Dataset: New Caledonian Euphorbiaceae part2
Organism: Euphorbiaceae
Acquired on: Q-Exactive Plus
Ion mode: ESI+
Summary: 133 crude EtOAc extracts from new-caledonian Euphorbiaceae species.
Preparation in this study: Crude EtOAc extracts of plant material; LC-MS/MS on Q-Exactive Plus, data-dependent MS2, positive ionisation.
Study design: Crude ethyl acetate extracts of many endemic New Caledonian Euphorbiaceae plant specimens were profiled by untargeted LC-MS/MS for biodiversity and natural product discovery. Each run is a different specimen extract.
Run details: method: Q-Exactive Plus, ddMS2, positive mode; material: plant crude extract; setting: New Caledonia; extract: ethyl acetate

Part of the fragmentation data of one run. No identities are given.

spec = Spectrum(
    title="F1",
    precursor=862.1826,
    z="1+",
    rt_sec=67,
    ions={119.0494: 811, 147.0440: 4097, 161.0594: 763, 175.0391: 1196, 189.0546: 10000, 190.0591: 835, 207.0651: 3152, 215.9715: 1188, 234.9886: 1432, 246.9681: 1326, 249.9922: 930, 251.0008: 718, 263.9708: 695, 264.9777: 758, 275.9934: 1198, 277.9870: 1410, 278.9949: 793, 280.0020: 661, 287.9707: 1222, 288.9778: 648, 292.0011: 736, 295.9971: 883, 300.9795: 729, 301.9848: 651, 305.9827: 977, 319.9973: 1624, 338.0085: 839, 391.0109: 1152}
)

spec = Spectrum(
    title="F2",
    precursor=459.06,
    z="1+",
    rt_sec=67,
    ions={55.9350: 615, 119.0494: 2739, 147.0441: 10000, 148.0473: 1743, 158.9742: 904, 161.0596: 1066, 165.0547: 1141, 175.0390: 1730, 189.0547: 6987, 190.0584: 1494, 215.9711: 641, 216.9792: 1256, 218.9736: 692, 219.9818: 603, 220.9895: 1411, 230.9740: 666, 234.9684: 720, 234.9896: 5928, 246.9686: 2094, 248.9837: 759, 250.9996: 662, 264.9792: 1144, 273.9923: 650, 278.9938: 648, 287.9703: 839, 288.9779: 1433, 300.9766: 892, 391.0095: 614}
)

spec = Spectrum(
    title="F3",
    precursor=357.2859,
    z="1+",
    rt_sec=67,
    ions={69.0704: 301, 96.0812: 1499, 113.1075: 584, 114.0916: 9360, 131.1180: 2947, 209.1649: 2379, 226.1912: 761, 227.1753: 10000, 228.1791: 505, 244.2018: 5063, 322.2491: 1169, 339.2756: 1234, 340.2591: 3423, 341.2615: 345, 357.2859: 4521}
)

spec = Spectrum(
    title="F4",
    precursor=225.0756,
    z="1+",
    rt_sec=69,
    ions={62.0192: 1030, 67.0547: 911, 68.9977: 1564, 79.0548: 6084, 81.0704: 2986, 91.0547: 2861, 95.0130: 545, 95.0495: 4570, 97.0651: 687, 101.0237: 3345, 107.0495: 6108, 119.0493: 4507, 121.0648: 707, 123.0442: 1084, 125.0600: 1030, 137.0119: 1016, 137.0595: 608, 145.0284: 579, 146.9958: 606, 147.0440: 10000, 165.0067: 3372, 165.0546: 1073, 174.0553: 826, 175.0389: 6079, 189.0545: 540, 193.0493: 1588, 206.0810: 3801, 207.0847: 856}
)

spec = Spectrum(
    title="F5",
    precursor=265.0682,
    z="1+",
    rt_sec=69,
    ions={55.9350: 1112, 61.0112: 286, 79.0218: 521, 81.0340: 313, 91.9343: 212, 121.0286: 516, 142.9505: 3748, 181.9661: 2262, 186.9402: 1238, 195.9450: 870, 199.9767: 1044, 204.9659: 238, 211.9054: 209, 233.9614: 1196, 265.0682: 10000}
)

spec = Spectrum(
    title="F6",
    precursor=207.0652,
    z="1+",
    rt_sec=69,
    ions={68.9977: 2559, 79.0548: 7881, 80.0581: 307, 91.0546: 2849, 101.0237: 2620, 107.0494: 10000, 108.0528: 385, 113.0236: 349, 119.0493: 3623, 121.0649: 417, 145.0285: 619, 147.0440: 6162, 148.0476: 411, 175.0389: 2603, 177.0545: 612, 184.9693: 757, 189.0545: 5801, 190.0577: 427, 193.0490: 380, 207.0654: 926}
)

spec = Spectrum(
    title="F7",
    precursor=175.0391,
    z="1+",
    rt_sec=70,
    ions={61.0113: 311, 79.0547: 1733, 91.0546: 10000, 92.0580: 374, 95.0132: 1780, 107.0494: 569, 111.0807: 612, 119.0493: 4509, 147.0440: 6597, 175.0390: 1154}
)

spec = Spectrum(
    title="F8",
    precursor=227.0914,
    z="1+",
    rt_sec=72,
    ions={71.0498: 703, 79.0548: 780, 81.0339: 667, 81.0703: 366, 91.0548: 740, 93.0703: 2196, 95.0494: 445, 97.0287: 2173, 97.0652: 2454, 99.0446: 632, 103.0546: 993, 105.0700: 417, 107.0494: 2457, 109.0650: 379, 121.0649: 4729, 125.0597: 583, 131.0493: 1754, 135.0440: 369, 149.0596: 10000, 150.0630: 677, 159.0440: 1919, 163.0755: 910, 166.0077: 360, 167.0034: 1010, 167.0699: 805, 177.0546: 4731, 191.0701: 613, 195.0650: 403}
)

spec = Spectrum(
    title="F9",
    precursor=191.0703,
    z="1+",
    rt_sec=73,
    ions={61.0113: 1172, 64.0467: 700, 79.0218: 354, 79.0546: 381, 91.0546: 392, 103.0546: 2157, 119.0856: 656, 131.0493: 4409, 132.0566: 326, 135.0806: 479, 146.9461: 648, 150.9509: 697, 159.0441: 10000, 160.0473: 586, 163.0754: 1021, 191.0702: 6182}
)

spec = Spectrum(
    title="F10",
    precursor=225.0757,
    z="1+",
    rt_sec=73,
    ions={55.0186: 1029, 62.0192: 912, 68.9977: 818, 79.0547: 3469, 81.0704: 770, 91.0546: 3137, 95.0495: 2393, 101.0236: 1802, 107.0494: 5010, 109.0287: 870, 119.0494: 4883, 121.0650: 1101, 123.0441: 754, 125.0234: 1853, 135.0441: 7065, 137.0597: 1643, 147.0440: 10000, 149.0233: 969, 151.0752: 1309, 163.0387: 2764, 165.0067: 2324, 165.0546: 5200, 167.0703: 868, 175.0389: 9795, 179.0702: 1595, 193.0495: 3694, 207.0651: 2229, 211.0600: 1774}
)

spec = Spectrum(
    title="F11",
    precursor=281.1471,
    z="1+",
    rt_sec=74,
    ions={64.0047: 563, 64.0084: 1097, 98.9752: 124, 140.9825: 101, 149.0232: 115, 150.0269: 178, 153.1000: 2025, 157.1989: 96, 176.9892: 152, 193.0502: 161, 223.2734: 99, 281.1472: 10000}
)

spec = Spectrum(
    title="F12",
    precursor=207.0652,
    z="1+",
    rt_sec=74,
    ions={55.0186: 623, 63.9883: 413, 63.9920: 1027, 68.9978: 2839, 79.0548: 7026, 91.0547: 2915, 95.0496: 369, 101.0237: 2396, 103.0547: 344, 107.0495: 10000, 108.0530: 471, 119.0494: 3435, 121.0648: 609, 131.0342: 380, 145.0286: 372, 147.0441: 6929, 148.0484: 417, 174.9850: 463, 175.0390: 4111, 179.0715: 671, 184.9694: 2151, 189.0546: 1812, 193.0494: 639, 207.0648: 1050}
)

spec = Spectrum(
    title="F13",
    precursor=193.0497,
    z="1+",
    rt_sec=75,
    ions={58.0658: 430, 61.0113: 1414, 62.0191: 680, 65.0923: 504, 79.0546: 1277, 88.9528: 494, 91.0547: 1362, 95.0495: 1276, 107.0495: 1499, 109.0286: 4153, 116.9299: 710, 119.0494: 1500, 123.0442: 619, 133.0648: 488, 135.0441: 10000, 147.0441: 1667, 150.9510: 511, 170.9135: 345, 175.0392: 415, 188.9244: 694, 193.0500: 713}
)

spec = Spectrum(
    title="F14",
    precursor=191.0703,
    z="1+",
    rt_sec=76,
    ions={79.0547: 404, 119.0857: 928, 131.0492: 1866, 132.0575: 378, 135.0805: 318, 159.0440: 10000, 160.0474: 629, 191.0702: 5874}
)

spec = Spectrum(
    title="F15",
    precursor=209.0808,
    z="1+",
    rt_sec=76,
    ions={79.0548: 504, 81.0704: 693, 91.0546: 604, 93.0703: 1752, 103.0546: 603, 105.0703: 562, 107.0494: 339, 121.0650: 6826, 122.0682: 428, 131.0491: 740, 135.0441: 807, 149.0597: 10000, 150.0630: 595, 159.0440: 1111, 163.0752: 317, 167.0702: 635, 177.0546: 9771, 178.0580: 757, 181.0858: 1742, 185.9275: 395, 191.0702: 734, 195.0652: 693, 203.9382: 872, 209.0808: 720}
)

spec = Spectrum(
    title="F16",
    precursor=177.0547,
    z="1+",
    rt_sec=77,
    ions={79.0548: 389, 91.0546: 1256, 93.0703: 3528, 95.0494: 302, 103.0546: 694, 105.0702: 822, 121.0650: 3711, 128.9509: 372, 131.0492: 816, 149.0597: 10000, 150.0630: 573, 159.0440: 464, 177.0546: 5107}
)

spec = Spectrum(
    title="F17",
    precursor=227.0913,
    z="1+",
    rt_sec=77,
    ions={63.9703: 446, 63.9740: 658, 79.0548: 718, 81.0704: 696, 91.0546: 377, 93.0703: 1395, 103.0544: 316, 107.0492: 392, 121.0650: 6489, 122.0681: 322, 131.0490: 397, 135.0441: 685, 149.0597: 10000, 150.0628: 611, 159.0441: 1177, 167.0035: 569, 167.0703: 1364, 177.0546: 2401, 191.0704: 1061, 209.0807: 415}
)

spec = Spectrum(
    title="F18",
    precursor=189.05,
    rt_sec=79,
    ions={79.0218: 918, 129.0335: 10000, 131.0493: 1465, 144.9471: 2133, 146.0363: 475, 161.0596: 6502}
)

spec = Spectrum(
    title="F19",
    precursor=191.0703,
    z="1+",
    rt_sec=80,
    ions={61.0115: 306, 79.0548: 406, 119.0857: 911, 131.0491: 1439, 132.0574: 341, 135.0805: 408, 159.0441: 10000, 160.0474: 566, 163.0753: 461, 191.0703: 6831}
)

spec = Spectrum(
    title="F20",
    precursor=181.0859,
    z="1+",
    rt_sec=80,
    ions={56.9655: 1001, 61.0113: 867, 79.0217: 453, 81.0703: 986, 84.9603: 2737, 91.0547: 1602, 93.0703: 2947, 95.0495: 460, 103.0546: 778, 119.0493: 482, 121.0650: 10000, 121.1011: 332, 122.0682: 469, 125.0596: 323, 135.0808: 490, 136.9516: 465, 138.0675: 361, 148.0516: 311, 149.0598: 5498, 151.0388: 332, 152.9517: 870, 157.0109: 1065, 159.0068: 607, 162.9735: 415, 166.0624: 2003, 167.0700: 554, 174.9848: 840, 181.0859: 6318}
)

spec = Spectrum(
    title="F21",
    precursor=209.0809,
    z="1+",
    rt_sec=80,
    ions={81.0704: 542, 93.0703: 913, 105.0700: 537, 107.0496: 365, 121.0649: 6465, 122.0683: 507, 131.0493: 1302, 133.0650: 439, 134.0361: 414, 135.0441: 1482, 135.0803: 314, 149.0597: 10000, 150.0629: 668, 159.0440: 971, 163.0751: 306, 167.0700: 708, 177.0546: 6890, 178.0579: 507, 185.9278: 615, 191.0703: 602, 195.0650: 2181, 203.9382: 1719, 209.0804: 612}
)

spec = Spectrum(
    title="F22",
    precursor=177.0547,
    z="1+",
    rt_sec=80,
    ions={91.0547: 1250, 93.0703: 4080, 95.0497: 320, 103.0546: 565, 105.0702: 1367, 107.0494: 305, 119.0493: 305, 121.0650: 4434, 128.9510: 532, 131.0491: 660, 132.9610: 443, 135.9458: 345, 148.9558: 325, 149.0597: 10000, 150.0633: 516, 153.9593: 329, 159.0441: 371, 177.0545: 4231}
)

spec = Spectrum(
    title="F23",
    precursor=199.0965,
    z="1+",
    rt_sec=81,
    ions={74.0969: 683, 91.0547: 1134, 93.0703: 2275, 100.0759: 312, 103.0545: 739, 121.0649: 3403, 128.9510: 404, 138.0678: 369, 149.0596: 1290, 166.0624: 2169, 167.0702: 1306, 174.9850: 414, 181.0858: 10000, 182.0894: 616}
)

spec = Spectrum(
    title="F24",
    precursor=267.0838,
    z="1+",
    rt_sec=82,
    ions={58.8948: 493, 61.0114: 759, 65.0926: 2111, 65.0962: 977, 71.0494: 638, 79.0216: 850, 98.9753: 511, 144.9470: 4250, 154.0094: 479, 192.0396: 512, 245.0113: 1929, 267.0836: 10000}
)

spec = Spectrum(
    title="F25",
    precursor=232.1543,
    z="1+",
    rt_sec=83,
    ions={55.0549: 473, 69.0704: 370, 96.0813: 446, 101.0599: 390, 114.0916: 10000, 115.0757: 325, 115.0947: 412, 132.1019: 2007, 214.1436: 3020}
)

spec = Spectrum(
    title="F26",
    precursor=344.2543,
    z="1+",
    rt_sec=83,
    ions={89.0601: 550, 96.0812: 521, 114.0916: 10000, 131.1179: 1952, 214.1433: 336, 227.1752: 3513, 228.1591: 1486, 244.2016: 1031, 326.2438: 1365, 327.2267: 1157}
)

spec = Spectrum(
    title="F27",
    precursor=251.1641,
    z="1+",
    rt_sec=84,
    ions={61.0112: 395, 81.0704: 313, 95.0860: 306, 105.0702: 374, 107.0857: 368, 119.0857: 452, 145.1012: 1174, 147.0804: 1022, 147.1170: 552, 159.1169: 1293, 161.0961: 369, 161.1314: 305, 171.1162: 335, 173.1339: 393, 174.1039: 316, 187.1483: 1501, 189.1272: 10000, 190.1308: 496, 205.1572: 302, 206.9817: 352, 207.1385: 993, 215.1433: 509, 233.1537: 307, 251.1646: 576}
)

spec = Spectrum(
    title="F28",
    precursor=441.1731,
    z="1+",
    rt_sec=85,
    ions={63.9438: 179, 63.9466: 1367, 79.0215: 79, 83.0110: 118, 95.0108: 293, 96.0186: 148, 112.0133: 140, 113.0213: 691, 126.0290: 115, 185.0421: 534, 189.0523: 88, 191.9819: 77, 201.0377: 114, 202.0451: 172, 203.0523: 418, 204.0759: 837, 259.0795: 455, 279.1200: 613, 429.3631: 83, 441.1730: 10000}
)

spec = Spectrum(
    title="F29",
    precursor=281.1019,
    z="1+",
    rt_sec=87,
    ions={55.0186: 1415, 81.0340: 10000, 176.0833: 1165, 178.0624: 1504, 181.0858: 1554, 191.0343: 605, 191.0703: 3333, 192.0778: 2177, 195.1013: 1458, 197.0811: 1050, 204.0780: 3232, 205.0493: 1219, 206.0573: 1729, 207.1016: 978, 208.0730: 738, 209.0802: 1096, 219.0651: 2028, 220.0731: 2588, 221.0807: 6074, 223.0965: 797, 232.0736: 595, 233.0440: 1100, 234.0884: 2218, 235.0963: 1820, 236.0678: 616, 248.0676: 1074, 250.0833: 842, 263.0910: 2544}
)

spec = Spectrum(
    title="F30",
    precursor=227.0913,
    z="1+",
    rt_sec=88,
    ions={79.0546: 382, 109.0652: 735, 121.0652: 413, 135.0443: 756, 136.0519: 376, 137.0595: 741, 139.0755: 2336, 142.9506: 383, 151.0752: 637, 152.0467: 915, 155.0704: 608, 163.0392: 644, 166.0623: 2289, 167.0032: 898, 167.0702: 10000, 168.0737: 720, 178.0624: 6855, 179.0668: 502, 181.0859: 2283, 183.0656: 1057, 194.0575: 415, 195.0651: 1552, 196.0728: 540, 203.9379: 416, 209.0807: 2634, 227.0909: 414}
)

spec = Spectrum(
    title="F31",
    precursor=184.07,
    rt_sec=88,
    ions={110.0365: 466, 125.0598: 4556, 141.0545: 392, 153.0545: 10000, 154.0623: 3718, 169.0494: 2712, 170.0572: 724}
)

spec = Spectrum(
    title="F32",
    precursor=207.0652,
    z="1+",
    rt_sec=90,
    ions={91.0546: 1691, 119.0493: 3718, 129.0337: 442, 136.0753: 392, 145.0283: 923, 147.0440: 2930, 161.0598: 321, 174.9851: 469, 175.0388: 1169, 177.0547: 1345, 179.0707: 342, 184.9693: 2483, 189.0546: 10000, 190.0580: 781, 207.0650: 991}
)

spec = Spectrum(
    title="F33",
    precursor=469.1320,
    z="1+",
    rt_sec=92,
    ions={56.0002: 511, 65.0921: 723, 65.0952: 3909, 69.9838: 611, 79.0214: 744, 113.0211: 961, 185.0411: 1246, 201.0370: 1176, 203.0525: 10000, 207.0658: 730, 229.0471: 1455, 232.0707: 7651, 255.1614: 770, 259.0773: 1163, 277.8045: 661, 438.1489: 728}
)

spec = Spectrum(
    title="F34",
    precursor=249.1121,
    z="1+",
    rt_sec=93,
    ions={129.0700: 2489, 131.0856: 3357, 133.0648: 629, 141.0703: 663, 143.0856: 1021, 144.0569: 553, 145.0649: 649, 157.0648: 1902, 159.0803: 7695, 161.0959: 2717, 170.0718: 675, 170.9134: 645, 171.0802: 1744, 173.0603: 734, 187.0752: 6099, 188.0796: 635, 188.9249: 1207, 189.0908: 3076, 198.0676: 541, 199.0757: 882, 203.0694: 664, 204.0782: 3760, 205.0847: 823, 216.0786: 1442, 218.0938: 700, 221.1171: 848, 231.1016: 2373, 249.1119: 10000}
)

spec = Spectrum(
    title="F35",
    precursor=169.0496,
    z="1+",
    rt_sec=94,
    ions={81.0340: 592, 109.0287: 2812, 111.0442: 406, 126.0313: 1868, 134.9198: 365, 141.0545: 10000, 142.0580: 420, 154.0258: 357, 169.0495: 3738}
)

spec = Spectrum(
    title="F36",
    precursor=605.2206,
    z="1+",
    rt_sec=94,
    ions={64.0211: 2559, 185.0423: 782, 257.0785: 279, 275.0907: 305, 409.1259: 291, 411.1409: 1499, 427.1355: 3623, 428.1429: 997, 442.1600: 1998, 443.1671: 9199, 444.1715: 792, 605.2200: 10000}
)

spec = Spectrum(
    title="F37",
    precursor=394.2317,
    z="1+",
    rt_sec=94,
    ions={266.1838: 2947, 267.1864: 217, 376.2212: 96, 377.2052: 145, 394.2314: 10000}
)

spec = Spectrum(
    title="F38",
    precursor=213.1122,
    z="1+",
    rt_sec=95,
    ions={88.0762: 668, 103.0546: 367, 107.0494: 5156, 114.0916: 370, 135.0805: 1654, 163.0753: 2646, 167.0702: 10000, 168.0739: 684, 180.0777: 374, 195.1016: 979}
)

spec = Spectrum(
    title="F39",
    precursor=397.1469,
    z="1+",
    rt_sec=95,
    ions={50.9648: 173, 55.0267: 184, 63.9474: 3877, 114.0915: 268, 181.0495: 889, 234.0856: 818, 319.0417: 238, 378.2353: 336, 397.1465: 10000}
)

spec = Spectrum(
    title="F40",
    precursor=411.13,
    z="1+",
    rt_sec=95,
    ions={114.0915: 416, 147.0414: 585, 150.8832: 327, 162.1639: 305, 185.0415: 1247, 199.0372: 489, 203.0522: 4416, 217.0469: 10000, 231.0613: 2008, 234.9883: 418, 249.0736: 3384, 249.1114: 498, 379.0969: 1317}
)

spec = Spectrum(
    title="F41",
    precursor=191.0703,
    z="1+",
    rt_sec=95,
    ions={61.0113: 523, 79.0548: 346, 91.0547: 447, 103.0546: 1052, 119.0857: 881, 131.0493: 2786, 135.0807: 583, 150.9510: 398, 159.0441: 10000, 160.0474: 639, 163.0753: 938, 191.0703: 8101}
)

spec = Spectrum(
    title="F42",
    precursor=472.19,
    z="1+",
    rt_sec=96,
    ions={95.0106: 653, 112.0135: 634, 113.0212: 1793, 185.0419: 1630, 201.0367: 792, 202.0441: 535, 203.0526: 858, 219.0621: 812, 234.0861: 10000, 235.0905: 2825, 259.0783: 2271, 277.1043: 1510, 440.1629: 547, 441.1706: 1425, 442.1758: 446, 472.1874: 3347}
)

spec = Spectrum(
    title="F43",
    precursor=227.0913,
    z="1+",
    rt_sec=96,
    ions={55.0185: 496, 73.0290: 4326, 114.0916: 303, 121.0650: 994, 123.0443: 1036, 140.0468: 4226, 149.0598: 990, 155.0702: 3474, 167.0037: 363, 181.0495: 10000, 182.0529: 619, 209.0807: 1414}
)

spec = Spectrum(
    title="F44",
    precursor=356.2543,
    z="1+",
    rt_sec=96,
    ions={85.0652: 995, 96.0811: 629, 113.0599: 849, 114.0915: 10000, 115.0949: 329, 131.1179: 1029, 190.1226: 443, 208.1331: 1765, 227.1751: 1295, 244.2015: 432}
)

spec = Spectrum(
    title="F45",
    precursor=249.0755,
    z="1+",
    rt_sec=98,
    ions={129.0336: 432, 129.0702: 411, 131.0855: 638, 157.0647: 326, 159.0803: 1146, 161.0599: 511, 161.0956: 454, 170.9139: 372, 187.0750: 784, 188.9253: 583, 189.0545: 10000, 190.0579: 856, 204.0784: 327, 231.1014: 328}
)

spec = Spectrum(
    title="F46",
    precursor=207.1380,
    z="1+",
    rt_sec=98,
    ions={67.0549: 1487, 85.0653: 1353, 91.0547: 1172, 93.0702: 974, 95.0859: 10000, 96.0890: 459, 105.0703: 1133, 107.0859: 2009, 119.0493: 1747, 119.0857: 2881, 121.1013: 1613, 123.0806: 8213, 123.1166: 963, 124.0837: 548, 131.0854: 575, 133.1013: 695, 137.0960: 598, 147.0440: 1501, 147.0804: 719, 147.1167: 1735, 149.0960: 3621, 161.1324: 2495, 165.1273: 1031, 175.0388: 651, 184.9693: 1678, 189.0546: 995, 189.1273: 2201, 207.1377: 2705}
)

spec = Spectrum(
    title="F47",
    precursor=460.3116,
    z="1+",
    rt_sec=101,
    ions={87.0443: 304, 89.0601: 10000, 133.0856: 3416, 177.1123: 317, 205.0470: 3511, 266.0731: 350}
)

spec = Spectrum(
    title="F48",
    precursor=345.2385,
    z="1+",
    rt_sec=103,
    ions={55.0549: 313, 69.0704: 301, 96.0810: 638, 114.0915: 10000, 115.0754: 395, 132.1019: 1497, 137.0594: 731, 227.1757: 768, 228.1591: 6084, 229.1629: 384, 245.1856: 1571, 327.2275: 2322}
)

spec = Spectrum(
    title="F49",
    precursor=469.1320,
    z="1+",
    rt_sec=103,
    ions={123.0440: 784, 155.0705: 547, 175.0366: 1718, 183.0651: 721, 185.0422: 630, 229.0682: 497, 275.0508: 314, 307.0790: 1290, 317.0839: 9937, 318.0869: 661, 337.0883: 640, 469.1312: 10000}
)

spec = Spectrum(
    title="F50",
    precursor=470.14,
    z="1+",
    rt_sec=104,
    ions={175.0368: 1746, 229.0684: 381, 275.0496: 359, 307.0789: 1440, 317.0843: 10000, 318.0879: 2020, 337.0887: 743, 470.1344: 4004}
)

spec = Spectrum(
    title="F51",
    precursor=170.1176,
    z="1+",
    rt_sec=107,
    ions={55.0549: 5181, 57.0705: 1476, 67.0548: 2876, 69.0340: 1011, 69.0704: 1223, 72.0449: 4434, 79.0547: 3979, 81.0703: 1848, 83.0860: 9868, 86.0604: 1642, 89.0713: 7158, 93.0703: 2522, 97.1015: 10000, 100.0759: 1223, 100.1124: 1047, 107.0858: 8804, 109.0651: 916, 109.1015: 1255, 124.1121: 5054, 125.0962: 7607, 128.9511: 2025, 135.0804: 3450, 141.0545: 2075, 142.1225: 2466, 146.9818: 1031, 152.1069: 1382, 153.0911: 1589, 170.1175: 2754}
)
